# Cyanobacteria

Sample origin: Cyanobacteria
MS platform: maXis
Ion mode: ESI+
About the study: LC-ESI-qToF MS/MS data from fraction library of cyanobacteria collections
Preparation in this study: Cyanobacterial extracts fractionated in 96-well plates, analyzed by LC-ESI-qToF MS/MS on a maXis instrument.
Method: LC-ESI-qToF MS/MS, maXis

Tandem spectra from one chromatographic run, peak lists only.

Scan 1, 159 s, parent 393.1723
125.831:70 149.025:92 162.980:88 178.943:90 251.096:86 261.075:72 263.017:72 264.993:92 267.870:70 295.146:82 315.940:84 328.999:80 341.219:90 347.201:74 372.891:90 388.055:100 391.185:74

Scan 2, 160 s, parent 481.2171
136.973:59 195.028:45 208.093:53 210.087:60 225.935:44 227.040:61 239.124:46 273.136:47 285.124:47 287.143:61 289.075:100 333.156:79 354.892:46 371.336:48 401.963:45 404.373:45 411.805:44 424.763:44 442.057:74 442.300:54 445.247:49 457.839:49

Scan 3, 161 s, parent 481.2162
108.087:65 109.919:75 197.093:65 197.873:75 253.113:61 282.191:61 342.059:63 360.878:78 381.215:68 390.973:63 391.142:63 401.242:79 403.329:76 404.097:83 410.950:65 414.977:68 422.919:65 424.935:65 478.204:63 478.365:64 479.153:67 479.249:100

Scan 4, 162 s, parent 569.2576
137.927:71 152.950:83 154.947:74 182.952:67 199.998:88 229.934:78 239.124:71 339.253:72 349.195:76 354.068:67 360.651:79 376.083:67 431.098:74 450.967:100 491.012:79 505.993:91 510.938:69 512.500:79 527.474:100 531.462:74 546.484:79 567.357:78

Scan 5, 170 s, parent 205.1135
63.071:6 123.118:6 125.154:7 129.044:6 135.039:6 150.962:7 151.040:7 159.031:6 162.973:19 163.017:7 164.941:7 166.046:7 171.022:7 171.087:6 176.057:7 176.967:6 178.121:100 179.123:9 180.983:14 186.051:6 197.131:6 198.993:6

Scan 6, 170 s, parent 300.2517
106.011:47 134.065:45 139.144:45 140.142:82 163.060:50 164.042:46 173.047:46 185.084:76 190.093:52 212.991:52 221.049:46 240.988:51 241.050:53 244.214:55 252.793:57 257.019:54 258.271:57 263.732:59 264.237:62 268.152:86 280.237:100 281.151:46

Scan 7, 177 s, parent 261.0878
131.030:8 134.977:8 139.043:9 149.032:8 151.011:7 162.043:7 162.956:7 183.137:100 184.030:7 199.024:7 199.083:8 199.119:7 199.190:9 201.966:7 203.107:8 207.001:8 213.061:7 225.055:8 226.967:8 233.116:11 234.103:8 240.019:8

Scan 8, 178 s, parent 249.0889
129.065:70 135.053:54 136.975:55 153.062:65 162.974:56 168.104:58 168.993:71 169.993:60 180.984:100 185.092:55 187.098:70 189.085:59 191.104:52 197.050:59 208.020:60 212.092:56 214.087:58 221.117:69 228.101:52 231.232:66 235.109:61 247.132:85

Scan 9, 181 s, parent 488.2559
97.064:38 173.047:39 182.034:38 200.044:69 207.111:36 216.045:46 218.060:38 219.130:43 394.677:38 413.265:98 414.273:53 431.272:57 444.660:49 453.259:42 453.346:35 457.213:58 458.219:43 470.245:37 470.289:79 471.288:82 485.229:100 486.231:40

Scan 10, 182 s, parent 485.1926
135.122:36 150.974:41 159.138:37 199.032:36 213.174:37 255.181:38 295.052:38 305.127:53 309.134:40 315.163:41 350.175:37 359.908:41 365.669:38 412.281:100 413.268:59 427.438:41 438.210:51 449.302:62 456.225:46 470.232:47 470.292:73 482.247:46

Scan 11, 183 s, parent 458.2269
86.933:70 95.089:72 99.043:77 111.115:67 164.074:70 179.149:68 183.016:75 197.086:91 198.026:85 211.165:75 216.043:81 232.080:67 233.060:94 273.151:67 282.012:67 289.145:70 320.143:67 322.915:68 358.223:85 391.462:78 441.220:88 455.926:100

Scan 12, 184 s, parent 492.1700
136.080:32 137.059:77 143.147:31 164.070:43 200.048:83 202.057:58 218.057:64 220.058:68 220.154:33 296.075:34 356.106:34 363.215:33 378.191:37 382.471:32 391.151:35 415.242:35 440.217:42 457.217:46 458.222:33 489.300:63 490.197:92 490.251:100

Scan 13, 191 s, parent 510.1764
173.050:31 179.073:26 237.040:30 278.214:89 359.157:27 368.140:27 390.145:94 406.162:46 410.093:28 418.162:33 435.178:32 436.147:52 448.204:27 450.170:53 451.165:29 452.170:40 464.183:62 465.187:28 466.200:32 480.193:29 492.211:39 508.203:100

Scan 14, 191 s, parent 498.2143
177.086:35 178.086:34 182.043:34 242.055:36 242.210:29 271.084:29 275.119:29 279.192:49 283.097:29 293.142:33 366.797:32 388.159:30 391.007:29 433.218:31 439.699:32 447.263:30 451.502:46 463.171:33 470.182:43 495.217:80 495.272:64 496.224:100

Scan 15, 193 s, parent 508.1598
182.041:32 237.042:49 238.039:35 241.038:32 246.081:32 251.139:34 278.208:100 294.195:36 368.075:33 368.152:33 390.145:65 391.144:59 407.109:39 418.168:47 420.157:41 424.729:33 436.144:44 450.164:39 452.211:32 474.224:34 492.213:43 505.262:36

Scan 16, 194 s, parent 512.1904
147.122:10 151.109:11 160.076:10 172.086:10 204.070:10 224.200:10 229.803:11 240.196:10 264.183:10 278.209:46 323.092:10 332.984:10 357.140:10 363.141:10 389.144:12 418.175:11 420.189:10 426.247:11 452.156:13 492.004:11 509.270:11 510.220:100

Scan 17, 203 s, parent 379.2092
124.991:23 130.067:22 151.012:26 163.038:22 175.014:24 187.165:24 188.072:26 189.127:27 226.142:23 249.041:30 253.932:23 256.157:29 272.131:28 273.133:30 276.084:24 301.077:25 302.888:27 312.033:25 333.672:22 341.213:27 344.134:39 377.225:100

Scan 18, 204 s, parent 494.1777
82.063:3 208.015:3 237.038:7 278.208:11 288.920:4 362.403:4 377.725:3 393.728:3 415.164:3 423.198:3 432.248:3 456.218:4 459.245:3 462.195:4 464.287:3 474.199:6 474.254:4 475.244:4 476.263:14 477.265:5 492.213:100

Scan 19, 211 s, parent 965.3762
161.035:4 223.177:5 237.037:10 238.039:5 278.210:27 279.213:6 333.352:5 374.734:5 440.194:5 444.238:5 477.187:5 491.222:5 492.215:7 492.257:27 493.220:6 493.263:6 494.226:100 495.229:45 496.224:48 497.229:16 564.011:5 718.971:5

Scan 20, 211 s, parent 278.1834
136.990:49 145.104:48 153.060:51 171.114:45 175.003:45 178.055:45 181.031:48 191.975:44 200.057:50 203.001:100 203.105:56 206.068:50 215.860:49 224.201:49 239.752:53 242.100:44 247.123:55 251.105:46 261.110:44 265.106:53 266.105:46 267.112:45

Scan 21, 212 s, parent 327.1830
126.992:52 155.024:41 166.969:39 174.131:63 189.086:53 198.114:40 206.003:37 207.177:28 221.113:38 227.139:38 246.072:100 247.962:46 249.126:32 255.123:58 258.106:49 265.080:45 285.279:59 296.022:33 307.173:32 325.070:35 325.174:37

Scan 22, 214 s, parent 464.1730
124.038:70 125.026:65 151.039:62 159.797:63 165.008:62 178.048:99 178.082:68 194.046:61 196.062:81 197.040:79 226.072:77 228.087:92 284.198:66 357.668:62 379.375:80 384.222:79 394.123:65 413.293:68 422.699:66 432.235:70 436.191:92 462.258:100

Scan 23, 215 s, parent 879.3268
450.202:100 451.205:21 452.200:30 453.202:9

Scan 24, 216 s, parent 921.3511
278.201:4 296.673:3 442.246:3 446.252:4 450.202:100 451.204:21 451.957:3 452.199:45 453.209:4 454.213:3 492.211:7 494.227:73 495.230:16 496.225:16 497.224:4 789.988:9

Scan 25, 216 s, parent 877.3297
450.203:100 451.205:24 452.200:33 453.203:7

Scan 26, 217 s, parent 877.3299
450.202:100 451.206:22 452.200:26 453.202:5

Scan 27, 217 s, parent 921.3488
428.218:3 450.200:100 451.204:24 452.199:34 453.204:6 494.228:51 495.228:13 496.225:22 497.230:4 677.974:4 789.987:4

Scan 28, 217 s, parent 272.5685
104.028:34 147.042:40 154.994:36 176.971:38 178.052:41 186.091:38 191.078:36 200.089:41 209.093:34 219.076:31 226.115:40 227.118:39 234.089:100 234.116:59 235.088:61 236.116:34 237.181:36 239.223:41 243.097:87 252.121:45 253.132:33 255.120:33

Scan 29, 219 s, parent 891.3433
450.203:67 451.205:14 452.200:21 462.192:3 464.217:100 465.219:18 466.215:27 467.215:8 468.173:5

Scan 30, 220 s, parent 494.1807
144.159:9 184.155:9 197.091:9 220.057:11 236.038:13 237.034:29 238.043:13 238.080:11 240.044:9 278.210:100 279.214:15 296.197:9 351.680:9 384.021:9 432.238:9 457.237:10 464.263:10 478.233:17 490.125:10 491.220:25 491.727:17 492.214:53

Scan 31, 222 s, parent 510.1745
200.048:16 214.085:12 218.057:13 260.089:23 279.120:12 294.050:13 295.058:18 297.050:15 308.069:12 324.060:12 336.061:100 338.056:27 460.189:24 462.198:21 490.212:12 492.212:40 493.214:18 494.207:24 495.213:12 507.276:12 508.214:54 508.239:50

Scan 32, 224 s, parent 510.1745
164.070:29 200.050:52 202.044:31 218.056:23 231.088:27 240.043:28 260.089:45 295.058:97 296.056:25 324.064:37 327.050:41 336.060:89 338.054:45 350.079:30 460.184:56 462.202:43 478.195:21 492.211:100 493.211:32 494.204:47 507.274:40 508.212:62

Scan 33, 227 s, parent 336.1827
105.076:31 110.978:28 113.058:27 175.151:30 179.964:38 193.085:28 201.984:29 211.042:45 237.110:37 238.076:29 247.023:35 257.972:29 262.044:33 267.142:37 271.203:31 275.209:29 279.198:30 295.187:100 298.716:30 301.221:27 319.188:29 334.226:29

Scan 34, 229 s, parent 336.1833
133.985:13 175.033:12 183.009:15 185.017:12 204.031:16 207.172:12 224.174:12 225.992:15 237.147:14 246.073:14 252.903:13 258.081:14 266.076:13 279.133:13 283.125:14 295.187:100 296.189:30 297.160:16 301.688:15 305.157:11 309.742:13 334.239:24

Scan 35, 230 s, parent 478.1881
95.087:15 143.083:16 179.035:25 196.061:25 207.035:15 222.093:16 224.093:16 224.218:16 280.309:17 284.157:17 295.204:15 315.101:22 341.124:16 372.222:21 377.114:15 407.215:15 407.327:18 475.221:15 475.270:25 476.183:21 476.224:25 476.259:100

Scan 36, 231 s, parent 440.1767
118.066:46 119.050:40 127.114:38 155.025:43 164.070:63 165.056:100 183.019:80 184.027:37 185.020:37 200.045:71 201.036:46 202.041:31 203.030:32 218.059:46 223.168:47 240.194:32 278.022:30 296.104:35 311.147:34 386.229:40 422.210:53 437.186:33

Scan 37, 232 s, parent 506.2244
137.058:25 143.145:22 146.060:30 151.078:22 182.035:22 200.048:32 223.174:24 230.100:24 278.204:46 327.051:27 330.094:25 336.063:100 353.158:26 369.685:41 421.725:23 453.226:24 455.215:27 458.177:33 460.178:30 476.192:27 492.210:53 504.256:89

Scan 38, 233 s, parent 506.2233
108.143:18 110.057:18 155.024:32 161.072:18 203.051:19 232.063:28 235.134:32 248.028:18 252.052:20 278.207:25 279.212:18 330.089:20 336.062:100 350.225:18 361.664:19 458.187:52 462.204:21 476.193:58 477.200:33 478.194:19 492.206:27 504.257:52

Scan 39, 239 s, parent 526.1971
165.054:9 171.023:9 183.019:10 205.152:14 224.199:10 257.065:9 260.085:9 272.050:10 273.011:9 275.199:12 278.211:11 334.115:11 384.218:9 397.075:10 424.164:9 436.668:9 492.214:15 494.059:10 494.224:29 496.206:11 510.146:10 524.236:100

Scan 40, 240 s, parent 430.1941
93.066:8 97.100:9 107.082:8 136.077:19 145.025:8 146.062:9 150.057:9 154.037:8 158.990:10 164.069:9 183.021:14 185.014:9 201.032:9 218.057:22 220.052:21 274.925:8 396.186:18 398.210:100 399.204:18 400.205:33 412.245:9 414.217:12

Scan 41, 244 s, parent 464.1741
53.935:33 150.058:39 165.016:33 167.031:35 178.079:34 196.069:39 211.060:33 224.200:37 240.079:31 246.176:31 310.965:31 326.938:40 342.213:38 353.809:38 402.225:59 410.227:31 414.025:35 418.222:36 430.239:36 435.253:47 447.187:35 462.203:100

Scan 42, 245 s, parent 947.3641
456.243:3 464.217:5 466.210:5 476.213:8 478.232:27 479.234:7 480.233:6 492.212:100 493.216:28 494.211:29 495.212:6 510.218:4

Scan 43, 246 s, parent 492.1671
91.062:15 109.063:13 147.006:13 147.041:27 185.017:18 240.039:12 265.994:12 287.090:31 288.080:100 294.183:13 324.116:12 350.072:13 362.077:20 378.072:14 416.137:12 461.191:15 474.185:20 476.206:16 481.713:12 489.201:20 490.204:30 490.268:20

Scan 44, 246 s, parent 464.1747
91.945:41 140.069:49 198.061:40 206.042:41 238.183:43 256.236:43 269.223:40 293.173:42 373.044:48 382.200:70 384.062:40 402.228:100 416.234:75 418.222:41 429.237:43 432.230:78 434.036:40 434.253:48 449.691:40 461.264:57 461.960:47 462.199:93

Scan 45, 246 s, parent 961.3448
361.993:3 464.216:5 478.228:6 489.285:3 491.554:3 492.212:100 493.214:27 494.210:37 495.218:7 495.267:5 496.231:9 504.157:3 508.191:7 510.236:5 520.279:4

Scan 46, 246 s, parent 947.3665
350.069:4 464.213:7 465.216:3 476.217:8 477.181:4 478.231:37 478.329:4 479.233:14 480.228:8 481.233:4 492.210:100 493.217:24 494.209:27 495.212:5 508.188:4 508.225:5 510.222:9 512.238:4 525.249:4 903.215:4 917.992:4 943.971:6

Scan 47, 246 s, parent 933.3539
201.057:5 227.100:5 391.188:5 430.151:5 458.258:6 461.302:5 462.245:7 463.203:6 464.217:100 465.221:24 466.215:31 467.217:13 477.219:7 478.229:12 479.243:7 480.232:11 482.232:5 492.212:25 494.212:11 495.215:7 516.991:5 750.069:5

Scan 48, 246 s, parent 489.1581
111.118:9 143.143:10 147.044:7 157.024:9 172.091:6 185.026:7 203.027:7 218.946:7 233.044:7 234.074:7 286.085:100 287.087:27 288.080:48 289.087:8 312.102:9 319.063:7 374.221:8 455.229:8 460.190:7 470.215:7 482.216:9 487.272:8

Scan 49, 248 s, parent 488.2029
111.119:15 137.062:12 183.173:12 200.043:13 200.065:13 206.045:12 214.024:14 228.090:12 236.020:13 286.084:100 287.088:25 288.081:23 289.095:14 313.101:16 314.095:28 374.235:17 375.207:12 376.187:12 388.230:13 421.226:12 467.214:13 473.191:13

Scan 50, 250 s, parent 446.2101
140.034:25 150.018:24 156.093:27 156.188:27 166.093:28 176.034:46 202.034:28 206.085:26 208.061:36 210.076:92 272.239:28 273.116:24 278.209:33 302.100:26 370.232:42 411.213:39 412.208:100 414.219:31 415.694:35 416.244:38 440.376:26 444.264:33

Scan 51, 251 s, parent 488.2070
123.082:38 145.013:62 147.045:46 171.035:42 179.033:46 183.015:64 185.038:48 234.037:39 278.205:44 286.088:73 287.084:55 288.083:68 288.919:46 310.154:39 312.095:100 329.139:50 330.122:44 421.193:39 454.196:62 454.262:44 459.215:50 486.259:66

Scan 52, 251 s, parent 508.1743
182.084:11 187.146:11 205.158:12 218.060:28 220.055:11 223.170:29 251.053:31 278.209:21 336.060:10 441.228:12 442.225:13 459.187:10 460.192:13 476.196:100 477.202:35 478.191:58 479.190:23 490.215:11 490.720:10 491.206:13 492.210:11 506.226:51

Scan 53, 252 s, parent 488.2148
131.877:45 155.022:38 165.059:50 175.098:44 177.129:38 178.046:56 183.027:67 214.044:39 223.152:46 234.034:43 253.030:46 278.208:38 286.088:100 312.095:65 340.187:50 405.160:45 423.200:40 441.215:72 456.246:54 460.181:51 476.724:47 478.237:43

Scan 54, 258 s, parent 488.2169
109.030:55 147.124:53 168.072:36 198.029:53 213.038:34 232.036:48 233.042:89 234.043:71 286.082:100 372.099:34 420.189:42 421.193:49 423.213:42 438.227:35 439.231:43 454.237:61 458.242:47 470.253:73 471.260:41 479.261:37 485.278:40 486.241:46

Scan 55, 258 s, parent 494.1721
123.991:12 158.061:10 220.054:11 240.014:10 242.068:10 278.206:70 288.017:14 291.910:12 292.907:10 315.295:12 330.704:10 351.108:10 419.227:10 421.217:12 434.251:10 446.229:10 460.173:14 466.229:10 474.385:13 476.042:10 477.728:11 492.210:100

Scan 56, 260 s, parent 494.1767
100.095:13 145.070:15 160.036:11 195.167:14 238.996:11 240.040:16 274.146:11 278.209:59 279.210:16 299.158:14 301.158:12 305.967:11 311.937:11 312.148:12 339.673:13 355.198:16 382.702:14 431.187:12 460.238:14 468.285:18 478.235:18 492.212:100

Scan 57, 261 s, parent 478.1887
126.953:10 161.130:12 169.092:12 203.056:11 206.030:11 207.043:10 210.074:20 212.783:11 222.021:10 222.069:10 266.039:10 279.187:11 307.060:11 347.185:10 363.899:11 365.240:10 373.658:10 435.225:13 442.255:12 453.882:11 476.216:100 476.310:16

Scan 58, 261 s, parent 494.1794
126.058:4 137.115:5 151.033:4 163.060:4 225.202:4 242.929:3 278.211:7 279.207:3 293.169:4 313.869:3 349.082:4 366.188:3 407.298:4 415.697:4 456.283:5 460.184:4 461.258:4 464.219:4 478.226:10 479.220:3 491.266:7 492.247:100

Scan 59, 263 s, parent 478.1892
99.079:21 104.922:17 164.072:18 174.956:17 175.069:19 178.093:19 193.082:17 202.042:30 289.000:17 289.098:19 326.790:18 340.323:21 342.842:16 376.209:16 392.145:17 410.218:19 421.242:18 431.667:17 432.239:16 440.240:23 462.751:16 476.216:100

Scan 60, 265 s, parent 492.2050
126.026:29 155.092:27 179.070:26 203.147:30 221.014:31 224.101:30 279.194:30 293.168:27 311.174:31 333.078:27 351.073:31 362.431:36 430.220:27 431.100:28 432.238:35 440.220:26 456.278:31 460.258:30 461.227:37 489.266:100 489.725:38 490.274:50

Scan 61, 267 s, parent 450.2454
95.050:8 102.074:8 125.026:8 135.044:27 167.072:21 192.943:8 195.063:18 196.058:8 210.079:19 212.093:27 213.077:10 247.102:8 334.182:8 340.186:8 355.805:9 390.231:11 398.217:8 402.235:11 416.245:10 418.258:100 419.262:30 420.269:12

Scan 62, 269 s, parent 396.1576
133.092:72 164.938:66 178.048:100 194.103:74 208.059:72 223.137:87 258.098:68 307.153:66 316.164:75 357.138:49 379.042:96 381.176:72

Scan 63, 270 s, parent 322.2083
152.120:68 177.014:84 208.945:53 229.111:68 237.001:48 261.189:48 284.128:55 288.799:52 295.161:100
